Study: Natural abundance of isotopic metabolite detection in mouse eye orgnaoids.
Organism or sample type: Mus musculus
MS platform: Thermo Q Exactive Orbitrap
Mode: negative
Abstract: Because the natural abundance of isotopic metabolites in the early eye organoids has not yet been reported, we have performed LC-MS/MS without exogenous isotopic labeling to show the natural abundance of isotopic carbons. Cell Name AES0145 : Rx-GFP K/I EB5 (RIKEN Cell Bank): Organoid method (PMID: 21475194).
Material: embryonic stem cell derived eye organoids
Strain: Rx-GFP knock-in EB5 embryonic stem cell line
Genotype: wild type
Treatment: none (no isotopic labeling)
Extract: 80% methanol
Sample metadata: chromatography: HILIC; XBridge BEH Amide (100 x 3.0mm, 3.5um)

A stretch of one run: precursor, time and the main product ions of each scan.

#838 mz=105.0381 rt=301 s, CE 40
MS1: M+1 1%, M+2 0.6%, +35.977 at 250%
tall [over 50%]: 76.040
medium [10 to 50%]: 61.020, 105.038
short [up to 10%]: 58.029, 60.012

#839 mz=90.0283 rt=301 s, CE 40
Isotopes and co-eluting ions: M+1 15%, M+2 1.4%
tall [over 50%]: 90.028
short [up to 10%]: 58.347, 58.569, 67.275, 72.017, 78.553, 83.124

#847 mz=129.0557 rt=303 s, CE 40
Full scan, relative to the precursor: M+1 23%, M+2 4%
tall [over 50%]: 129.056
short [up to 10%]: 52.097, 58.740, 59.714, 59.766, 80.849, 108.362

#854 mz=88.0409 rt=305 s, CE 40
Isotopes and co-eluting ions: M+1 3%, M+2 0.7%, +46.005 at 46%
tall [over 50%]: 88.041
short [up to 10%]: 53.884, 64.061, 64.586, 71.933

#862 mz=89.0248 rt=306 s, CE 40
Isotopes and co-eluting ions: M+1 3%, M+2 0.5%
tall [over 50%]: 89.025
short [up to 10%]: 56.949, 85.566

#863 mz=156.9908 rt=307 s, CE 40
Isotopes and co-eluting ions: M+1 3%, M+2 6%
tall [over 50%]: 59.014

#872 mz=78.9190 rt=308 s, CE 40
tall [over 50%]: 78.919

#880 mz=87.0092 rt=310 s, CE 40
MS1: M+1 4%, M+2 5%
tall [over 50%]: 87.009
medium [10 to 50%]: 50.021, 67.008, 76.944

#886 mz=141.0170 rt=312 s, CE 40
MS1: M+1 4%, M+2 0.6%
tall [over 50%]: 59.014

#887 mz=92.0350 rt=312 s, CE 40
tall [over 50%]: 92.035
short [up to 10%]: 57.390, 69.589, 71.240, 75.431

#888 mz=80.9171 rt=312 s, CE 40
tall [over 50%]: 80.917

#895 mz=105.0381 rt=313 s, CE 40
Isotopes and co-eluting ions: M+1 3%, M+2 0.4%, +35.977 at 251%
tall [over 50%]: 76.040
medium [10 to 50%]: 61.020, 105.038
short [up to 10%]: 58.029, 60.013, 63.951

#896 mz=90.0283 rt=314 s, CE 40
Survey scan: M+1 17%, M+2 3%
tall [over 50%]: 90.028
short [up to 10%]: 53.256, 53.696, 54.766, 72.017, 81.118, 88.012

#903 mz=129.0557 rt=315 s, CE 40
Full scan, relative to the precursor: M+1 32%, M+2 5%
tall [over 50%]: 129.056
short [up to 10%]: 74.026, 85.030, 98.044

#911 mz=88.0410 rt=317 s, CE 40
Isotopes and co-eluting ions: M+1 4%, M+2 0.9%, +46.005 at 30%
tall [over 50%]: 88.041
short [up to 10%]: 60.161

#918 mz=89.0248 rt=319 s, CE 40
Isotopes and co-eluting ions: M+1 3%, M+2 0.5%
tall [over 50%]: 89.025
short [up to 10%]: 57.349, 65.412, 71.704, 72.396

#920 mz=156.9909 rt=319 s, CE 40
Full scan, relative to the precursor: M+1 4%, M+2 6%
tall [over 50%]: 59.014

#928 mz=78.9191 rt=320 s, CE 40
tall [over 50%]: 78.919

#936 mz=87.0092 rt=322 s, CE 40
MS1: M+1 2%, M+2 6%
tall [over 50%]: 87.009
short [up to 10%]: 53.807, 82.460, 83.107

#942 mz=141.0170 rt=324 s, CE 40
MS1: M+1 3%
tall [over 50%]: 59.014

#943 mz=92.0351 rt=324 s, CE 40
tall [over 50%]: 92.035
short [up to 10%]: 50.797, 61.020, 68.341, 71.262, 89.057

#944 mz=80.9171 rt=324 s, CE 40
tall [over 50%]: 80.917

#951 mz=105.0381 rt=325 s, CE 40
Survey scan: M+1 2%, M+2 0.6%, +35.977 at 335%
tall [over 50%]: 61.020, 76.040
medium [10 to 50%]: 105.038
short [up to 10%]: 58.029, 60.013

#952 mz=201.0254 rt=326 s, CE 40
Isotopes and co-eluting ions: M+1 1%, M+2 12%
tall [over 50%]: 59.014
short [up to 10%]: 157.036, 201.026

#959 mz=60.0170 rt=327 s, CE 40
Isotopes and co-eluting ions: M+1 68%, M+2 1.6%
tall [over 50%]: 60.017

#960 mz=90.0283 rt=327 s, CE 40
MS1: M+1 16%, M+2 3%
tall [over 50%]: 90.028
short [up to 10%]: 57.237, 60.685, 72.017, 75.728, 88.012

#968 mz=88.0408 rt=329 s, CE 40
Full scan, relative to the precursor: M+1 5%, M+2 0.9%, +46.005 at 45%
tall [over 50%]: 88.041
short [up to 10%]: 54.236, 66.307, 72.329

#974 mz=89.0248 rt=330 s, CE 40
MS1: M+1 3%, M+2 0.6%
tall [over 50%]: 89.025
short [up to 10%]: 71.014, 87.009

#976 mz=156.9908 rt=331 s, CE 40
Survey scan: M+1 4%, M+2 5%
tall [over 50%]: 59.014

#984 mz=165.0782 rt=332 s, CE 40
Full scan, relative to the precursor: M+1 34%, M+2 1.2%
tall [over 50%]: 137.083
medium [10 to 50%]: 108.057, 165.078
short [up to 10%]: 135.068, 136.052, 138.067, 147.068, 149.009

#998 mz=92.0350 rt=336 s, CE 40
tall [over 50%]: 92.035
short [up to 10%]: 55.780, 56.753, 61.020

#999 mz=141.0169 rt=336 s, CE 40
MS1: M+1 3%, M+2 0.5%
tall [over 50%]: 59.014

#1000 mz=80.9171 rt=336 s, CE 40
tall [over 50%]: 80.917
short [up to 10%]: 80.965

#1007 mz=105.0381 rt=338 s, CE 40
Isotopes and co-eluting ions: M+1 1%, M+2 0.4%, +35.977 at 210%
tall [over 50%]: 61.020, 76.040
medium [10 to 50%]: 105.038
short [up to 10%]: 58.029

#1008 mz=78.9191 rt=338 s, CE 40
tall [over 50%]: 78.919

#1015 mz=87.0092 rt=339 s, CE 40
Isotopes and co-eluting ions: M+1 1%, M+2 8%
tall [over 50%]: 87.009
medium [10 to 50%]: 60.187, 62.742, 73.432, 84.503

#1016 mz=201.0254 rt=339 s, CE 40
tall [over 50%]: 59.014
short [up to 10%]: 157.036, 201.025

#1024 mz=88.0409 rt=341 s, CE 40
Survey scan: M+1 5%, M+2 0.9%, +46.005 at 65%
tall [over 50%]: 88.041
short [up to 10%]: 53.225, 53.911, 60.471, 64.240

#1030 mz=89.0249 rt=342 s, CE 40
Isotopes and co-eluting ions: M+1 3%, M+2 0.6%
tall [over 50%]: 89.025
short [up to 10%]: 64.897, 71.014, 87.009

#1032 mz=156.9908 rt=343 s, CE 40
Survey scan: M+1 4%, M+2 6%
tall [over 50%]: 59.014
